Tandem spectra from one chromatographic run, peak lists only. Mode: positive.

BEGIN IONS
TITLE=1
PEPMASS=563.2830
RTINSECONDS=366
89.0596 5
112.1206 6
140.0695 6
149.0186 6
149.0257 18
157.0504 6
177.1189 6
207.0650 100
207.0738 43
212.1771 5
217.0435 7
239.1026 6
242.1427 8
245.1840 6
247.1792 7
265.1065 17
265.1429 5
317.1493 5
324.1609 11
349.1615 5
360.2306 5
382.2620 5
385.1714 7
390.9600 7
393.1231 6
401.1478 10
413.1606 5
464.3301 6
477.0089 5
493.3779 6
499.8600 7
501.3359 5
509.4186 5
520.3177 5
521.2557 6
534.2426 5
END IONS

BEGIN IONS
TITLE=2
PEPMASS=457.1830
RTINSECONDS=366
65.0432 20
114.0926 64
114.0993 79
124.0279 21
131.0902 29
148.0975 20
149.0207 43
149.0286 45
149.0690 98
168.0777 27
168.0864 21
173.0658 31
175.0025 32
191.0842 19
196.0531 24
206.1175 38
207.1181 51
216.0909 21
227.0626 19
233.0478 47
233.0996 26
238.1432 29
251.0519 21
251.1734 31
294.1432 34
305.1436 33
322.7328 19
341.0302 23
356.3163 52
366.1548 29
376.2316 57
381.0605 100
382.0732 23
386.2552 27
397.3225 21
414.3261 62
END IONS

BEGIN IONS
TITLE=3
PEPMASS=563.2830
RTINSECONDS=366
107.0905 6
114.0977 8
149.0247 13
152.0985 6
157.0560 10
184.1448 10
186.1235 8
196.1792 7
207.0658 100
228.1532 7
228.1636 6
247.0976 6
260.1638 6
265.1083 43
279.2060 7
297.2295 8
355.2180 6
362.0955 10
391.2530 7
392.2995 7
410.2591 6
433.9936 6
436.3270 6
446.8188 6
454.1942 6
463.3247 6
464.1458 6
491.8481 12
492.8549 7
496.3558 8
499.2274 7
503.2279 7
507.8447 6
522.4171 7
529.1618 7
546.3134 9
END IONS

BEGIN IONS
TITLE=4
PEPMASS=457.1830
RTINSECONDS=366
113.1186 16
114.0889 18
121.0296 33
149.0262 65
149.0687 100
157.0527 14
170.1545 15
175.0044 56
190.1242 17
202.0943 21
207.0731 17
213.0537 16
215.0867 23
220.1914 58
223.1428 19
227.0519 15
229.0531 20
233.0476 32
237.1340 27
250.1566 20
273.0806 18
273.9610 20
280.1396 15
322.2202 18
323.1229 31
341.1306 20
360.2345 19
375.2148 20
381.0557 29
381.0709 36
381.0835 24
399.1688 35
414.3180 63
416.7659 26
423.1586 16
457.1867 25
END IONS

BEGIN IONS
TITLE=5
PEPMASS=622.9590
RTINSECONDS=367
114.0885 37
207.0688 78
229.0504 100
229.1729 24
247.0918 24
265.1058 65
265.1176 56
266.1184 49
288.1233 25
315.1270 25
316.1086 30
316.1211 36
317.1085 28
317.1264 63
359.2824 22
364.1552 25
434.8201 22
436.8306 22
439.3783 43
440.1899 24
465.3257 27
477.8753 22
493.3612 24
517.0361 25
549.9041 54
550.4014 29
550.9001 22
557.3871 24
582.1890 31
613.4155 37
614.2078 36
622.9580 50
END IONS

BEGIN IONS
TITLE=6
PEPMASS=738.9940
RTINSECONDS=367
133.0874 2
141.0957 1
177.1171 2
267.0815 2
270.1138 3
276.1078 2
315.1164 2
318.2544 1
320.1226 2
377.1472 2
390.3097 4
419.0726 2
427.1285 2
435.0684 3
436.3178 2
483.4395 1
499.2096 2
524.2831 2
541.7460 2
546.2789 2
580.8544 2
586.2728 1
603.2402 2
605.2827 1
647.2743 1
650.3215 1
665.3109 2
666.3201 2
668.1039 2
695.4437 2
700.4390 1
701.1210 3
721.2831 1
722.3235 1
730.9705 1
739.0022 100
END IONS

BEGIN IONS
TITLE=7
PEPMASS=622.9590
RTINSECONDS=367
207.0632 32
229.0501 45
265.1099 100
316.1181 17
325.1520 32
395.1284 19
399.1024 20
404.2258 24
409.2865 18
411.3154 17
429.3387 20
436.8177 23
449.1468 16
455.2763 25
465.3247 25
468.3077 16
473.8404 18
482.2408 17
493.3634 18
493.8632 29
501.8806 18
536.9778 17
549.4083 49
549.8992 59
550.3981 49
551.4103 18
551.9282 19
559.2457 20
605.4091 21
611.3875 23
614.3062 17
END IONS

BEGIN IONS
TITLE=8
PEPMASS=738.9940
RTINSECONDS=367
348.1709 1
369.2854 1
406.7052 1
449.5231 1
461.1699 1
461.2000 1
527.9715 2
550.0261 1
550.5392 3
569.9176 1
582.7540 1
597.4620 1
610.0753 2
610.9457 1
636.2584 1
638.2163 1
654.0721 1
664.2379 2
672.3977 1
680.3234 2
681.9843 2
696.4283 1
697.2755 2
717.8189 1
718.4407 1
722.2875 2
739.0048 100
END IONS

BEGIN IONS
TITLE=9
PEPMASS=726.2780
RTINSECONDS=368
315.1120 100
316.1070 4
316.1257 11
403.1799 2
411.2303 4
429.1544 3
432.1844 3
447.1560 6
447.1761 3
448.1692 3
545.1819 3
558.2228 2
621.2481 11
690.2798 3
708.2649 9
708.2892 8
709.2882 4
726.2701 5
END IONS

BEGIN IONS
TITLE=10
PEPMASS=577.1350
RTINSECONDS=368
149.0240 16
179.0296 45
207.0559 16
207.0701 59
215.1022 32
229.0475 54
265.1064 100
265.1305 12
266.1455 12
301.1699 13
311.9001 24
325.2254 12
336.2705 14
363.0697 58
363.0999 23
365.1235 19
403.0927 32
404.1081 19
414.6964 12
421.1072 19
429.1285 15
457.7279 12
461.1375 30
473.1208 22
474.0478 12
474.1154 12
486.7275 17
502.8246 24
531.1735 13
541.3210 19
541.8085 14
559.3157 14
END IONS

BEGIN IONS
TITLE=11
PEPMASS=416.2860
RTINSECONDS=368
98.0958 22
100.1114 50
100.1173 24
112.1206 42
114.0875 39
114.0943 62
142.1231 30
149.0239 40
150.1251 25
167.1102 21
189.0540 22
195.1225 33
201.1657 31
207.0638 30
207.0793 50
208.0754 50
210.1538 22
229.1423 29
254.7279 27
257.2389 37
263.1328 24
265.1001 27
265.1108 100
271.2067 83
276.2132 26
299.1693 22
304.1202 22
317.1547 29
319.1096 26
334.1039 27
334.2320 62
340.2638 29
352.1065 23
375.1548 33
377.1339 59
398.3111 32
END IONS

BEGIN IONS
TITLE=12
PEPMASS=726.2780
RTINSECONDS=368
287.1216 3
314.1616 3
315.1149 100
316.1152 12
431.1731 2
447.1713 9
448.1632 4
463.2375 2
465.1712 3
576.2509 3
588.0065 2
621.2446 5
622.2540 2
640.7099 2
698.5101 3
708.2667 5
708.2844 11
709.2997 9
719.5131 2
726.2761 11
END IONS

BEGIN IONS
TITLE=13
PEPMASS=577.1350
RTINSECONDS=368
129.0808 18
136.0699 19
137.0224 19
149.0231 16
157.0462 17
179.0279 41
179.0383 17
207.0652 81
215.0894 15
229.0488 94
230.0525 20
255.0835 15
265.1070 84
265.1211 28
266.1121 38
278.1221 20
281.0172 15
296.7436 20
303.1086 21
315.1127 20
363.0679 100
385.1017 20
394.1871 15
403.1004 35
405.2433 23
416.3105 15
420.2352 17
454.3274 20
461.1401 18
461.7294 33
487.3270 15
503.1240 15
513.2948 17
534.2991 24
541.2091 15
560.2667 26
END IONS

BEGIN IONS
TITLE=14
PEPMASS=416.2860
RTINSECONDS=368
83.0570 31
93.0700 37
100.1200 32
114.0858 33
114.0898 92
114.1041 37
149.0288 99
159.1201 39
201.1678 57
207.0652 50
209.1223 46
209.1619 43
234.2023 43
256.0468 31
261.0750 40
265.1094 100
265.1166 41
266.1437 37
266.2352 50
270.0789 40
271.2063 31
273.1505 45
283.1678 77
293.0306 34
295.1334 34
298.1337 53
313.1008 44
316.1193 53
316.1346 73
317.0757 35
318.0598 39
337.2747 43
344.1383 38
386.2053 37
390.3086 37
398.2937 53
END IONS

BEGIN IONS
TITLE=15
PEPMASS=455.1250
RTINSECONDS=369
133.0993 16
147.1166 28
149.0222 39
149.0326 15
149.1296 13
161.1361 15
163.1596 28
175.1465 35
181.0805 12
182.1599 26
205.1606 12
207.0651 39
207.0785 15
209.1129 12
209.2074 21
215.0549 87
225.1701 14
228.1653 11
230.2269 12
231.1841 16
243.1723 11
259.2206 22
265.1082 14
265.2361 17
271.2207 12
287.1670 11
299.1926 15
331.0221 13
335.1149 29
340.2829 17
345.7773 12
409.2032 24
420.3433 12
425.3485 36
437.3423 100
438.2545 15
END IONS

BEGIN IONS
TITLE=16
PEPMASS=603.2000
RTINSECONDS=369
89.0625 5
111.0834 5
114.1035 14
130.0502 5
149.0236 17
189.0535 11
189.0629 7
207.0661 43
208.0788 6
247.0916 6
265.1089 100
265.1320 6
266.1050 5
266.1159 5
266.1271 5
297.0411 11
341.2439 6
355.0823 97
356.0879 20
357.7608 6
368.1124 7
379.1537 15
389.8297 6
410.1240 9
413.1244 97
414.1205 12
456.1262 5
468.1714 5
485.1654 5
502.1731 31
503.1187 5
505.1241 5
516.8290 5
543.3376 5
585.2062 9
586.2183 8
END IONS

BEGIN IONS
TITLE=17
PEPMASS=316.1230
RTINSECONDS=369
91.0519 4
100.0761 5
110.0226 13
116.0584 6
117.0731 14
120.0956 6
127.1122 5
133.0766 10
145.0649 4
147.1237 9
148.0915 4
160.0768 12
160.0872 10
161.0560 5
170.0567 11
172.0870 4
173.0577 5
173.0690 8
174.0619 5
179.0510 7
182.0917 4
188.0715 100
189.0721 10
192.0612 4
198.0529 6
199.0339 5
200.1621 6
216.0625 10
217.1729 5
230.1238 4
235.1124 8
240.0567 6
240.0817 9
270.1515 9
287.1760 6
298.1461 14
END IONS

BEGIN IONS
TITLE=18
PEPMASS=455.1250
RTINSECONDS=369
114.0940 32
117.0992 9
121.1077 11
149.0282 10
175.1513 9
189.1671 13
198.1571 9
207.0603 18
207.0726 10
208.0798 10
215.0519 100
215.0667 37
215.0911 40
217.2013 8
243.1734 15
247.1646 10
249.1794 17
266.2119 8
282.1013 12
295.2477 10
296.2876 10
318.1493 9
319.2129 9
335.1101 22
335.1185 10
336.1200 11
341.6668 12
351.1245 12
365.0461 15
409.1639 12
419.3316 17
420.3390 13
425.3397 14
437.3251 14
437.3473 52
438.3430 9
END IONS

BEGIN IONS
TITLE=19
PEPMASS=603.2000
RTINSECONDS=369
149.0250 15
150.0278 3
189.0567 12
207.0666 41
208.0723 6
250.0716 6
265.1076 100
266.1117 13
277.7227 4
278.0970 3
297.0381 13
297.0527 5
308.1125 4
355.0815 100
356.0841 13
366.9509 3
379.1492 6
381.1133 4
397.1455 3
410.3168 4
413.1230 61
414.1282 16
441.6652 3
444.1226 3
484.1628 13
485.1675 9
502.1709 39
502.1856 16
503.1811 11
514.1721 3
528.1641 4
539.2013 3
585.2061 18
586.1990 12
586.2290 3
595.9498 3
END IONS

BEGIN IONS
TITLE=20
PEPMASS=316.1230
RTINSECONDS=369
91.0533 9
94.0788 7
108.0826 8
110.0232 12
113.0459 6
115.0562 7
117.0660 9
117.0728 14
122.0712 6
132.0800 10
136.0041 12
142.0870 11
143.0479 15
150.0349 7
160.0718 12
160.0802 20
173.0601 11
174.0504 7
187.0414 10
188.0720 100
189.0715 22
189.1090 7
199.0311 10
199.0418 11
200.0407 10
209.1761 12
213.1360 8
216.0703 14
216.1217 8
217.1689 11
217.1826 15
254.1499 6
257.0869 7
270.1521 11
272.1585 14
300.0969 7
END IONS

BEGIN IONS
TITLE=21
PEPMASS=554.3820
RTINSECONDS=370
100.1113 18
114.0960 100
123.0532 17
149.0219 20
166.1228 19
207.0594 22
207.0688 20
209.1643 21
210.1391 21
210.1539 66
215.0948 23
221.0107 20
228.1556 18
228.1691 31
265.2334 24
266.2065 23
268.2222 17
268.7136 19
323.2327 26
325.2551 23
331.7550 19
332.2414 17
340.7537 29
341.2525 35
368.7816 20
381.3027 17
388.2824 17
397.3021 24
397.3189 47
408.1602 17
435.3337 31
453.8390 28
464.3656 20
482.3651 25
546.4047 21
549.4076 22
END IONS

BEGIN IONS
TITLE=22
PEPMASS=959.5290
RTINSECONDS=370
129.0659 7
191.1798 14
191.1888 12
249.1794 12
287.0768 12
338.2159 8
402.4158 11
422.3592 8
437.3306 7
439.3573 45
456.3478 15
456.3604 12
457.3672 100
458.3693 7
459.3911 9
474.3627 7
475.3852 38
476.3665 8
598.3958 11
603.4412 11
615.3809 17
615.4014 8
621.4429 7
631.3913 7
632.0251 15
633.3962 7
634.4059 7
649.3970 7
651.4211 17
734.4603 22
755.2608 8
811.4596 10
813.4627 11
814.4632 8
822.7942 8
938.6758 7
END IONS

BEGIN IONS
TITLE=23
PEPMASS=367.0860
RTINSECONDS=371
91.0525 5
97.1057 5
99.0421 8
99.0474 4
139.0843 5
142.9401 9
153.0399 3
171.0011 3
171.0095 4
179.0747 7
183.0995 4
192.1393 4
192.9657 6
203.1822 3
207.0584 4
209.1149 3
214.9956 5
219.1019 13
220.1628 3
229.0448 4
239.0564 3
247.0593 100
248.0716 6
253.1140 3
261.1856 3
277.1141 3
279.1512 5
286.1544 3
305.2452 5
307.1741 4
309.0817 6
311.1214 3
324.2465 3
327.1170 9
327.1547 3
349.1538 5
END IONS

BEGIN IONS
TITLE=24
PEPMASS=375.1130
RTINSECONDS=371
100.1164 9
111.0042 11
114.0891 8
122.0239 7
129.0184 40
136.0562 6
139.0051 11
149.1019 9
157.0153 7
157.1168 11
169.0714 10
175.1185 9
178.1026 7
185.0847 15
191.1080 6
196.1719 5
197.0424 100
198.0458 20
201.0899 11
205.0880 6
207.0624 12
210.1521 7
219.0843 7
228.1692 7
235.1087 9
236.1411 6
246.1179 5
251.0882 8
253.0880 9
256.0956 9
273.1057 10
285.1133 16
294.0881 11
300.1307 6
319.1299 6
375.1104 8
END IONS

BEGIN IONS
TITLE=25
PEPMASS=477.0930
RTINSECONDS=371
55.0571 29
100.1158 31
114.0875 29
132.0516 26
147.0864 23
149.0298 29
151.1149 34
207.0672 36
210.1462 38
215.0911 26
220.1833 40
234.1410 23
243.1250 29
244.8391 26
265.1049 100
266.1161 25
268.2119 32
286.2252 42
291.1407 40
295.1082 23
321.1908 56
333.1087 23
341.2810 29
349.2206 36
355.0749 43
363.7787 26
373.1714 23
383.2628 23
389.1961 50
416.1947 50
433.1485 30
444.3054 24
END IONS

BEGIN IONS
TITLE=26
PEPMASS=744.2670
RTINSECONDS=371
132.0886 1
207.0732 1
541.1946 1
611.2382 1
639.2317 1
640.9944 1
657.2392 2
657.3956 1
658.2440 1
667.2088 1
712.9511 1
726.2595 2
726.5368 2
731.8098 1
744.2765 100
END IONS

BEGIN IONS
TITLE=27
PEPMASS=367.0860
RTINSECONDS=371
83.0911 5
93.0743 4
99.0424 7
99.0501 5
100.0163 3
115.0321 3
117.0765 3
149.0294 11
150.0992 3
152.0261 3
158.1014 3
162.1088 3
171.0058 6
182.1585 3
185.0718 3
189.0178 3
194.0138 3
196.0334 3
201.1381 4
204.1419 4
209.1132 3
219.1033 3
221.0794 5
229.0534 3
233.0809 4
247.0578 100
248.0630 6
248.1115 3
248.1909 3
274.1816 3
285.1686 4
286.1275 4
307.1695 3
309.0704 3
309.0796 7
349.1977 4
END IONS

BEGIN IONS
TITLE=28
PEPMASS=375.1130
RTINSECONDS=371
84.0487 10
98.9709 11
100.0802 8
105.0723 10
111.0124 9
113.0252 15
115.1030 11
125.9591 10
129.0170 39
139.0788 8
141.1146 7
145.0437 10
149.0229 10
151.1048 7
157.0838 7
172.1138 11
175.1127 8
175.1505 11
185.0791 20
187.1196 12
189.0799 7
197.0362 42
197.0453 100
201.0833 9
203.1712 10
209.1730 10
230.1206 8
244.1356 12
257.1544 12
261.1795 13
277.1286 8
286.1272 10
298.7257 9
301.1353 9
317.7464 7
348.1790 8
END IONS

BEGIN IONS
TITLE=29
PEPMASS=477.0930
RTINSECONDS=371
107.0875 25
114.0890 54
114.0984 49
149.0199 100
149.0295 25
163.1132 22
199.1668 39
207.0737 37
208.0758 22
213.1703 28
226.1922 28
228.1832 28
240.2064 24
264.2040 22
265.1047 72
266.1147 26
268.2196 28
275.2097 35
279.0925 30
279.1476 22
295.1287 39
337.0252 24
347.0911 25
371.2628 28
388.0245 33
403.2632 26
405.3156 24
407.7529 27
413.3422 24
433.2127 25
437.2533 31
441.2099 34
446.3536 38
447.2897 25
458.3542 27
460.2093 28
END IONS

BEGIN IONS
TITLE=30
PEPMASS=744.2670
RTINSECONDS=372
149.1380 1
192.1685 1
415.0534 1
439.1807 1
440.1662 1
483.6794 1
489.7348 1
513.9696 1
518.3050 1
530.2237 1
531.1868 1
545.1937 1
550.8666 1
576.0860 1
582.2229 1
594.2786 1
597.6548 1
639.2277 2
654.7016 1
657.2443 2
658.2452 1
672.3083 1
676.3016 1
680.2805 1
701.8674 2
717.3044 1
726.2776 3
726.3969 1
736.5465 2
737.0487 1
744.2738 100
END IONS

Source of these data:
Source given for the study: cover crops
Preparation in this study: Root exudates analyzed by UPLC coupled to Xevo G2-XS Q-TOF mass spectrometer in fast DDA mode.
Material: root exudate
Dataset: CoverCrop RootExudates LCMS/MS DDA
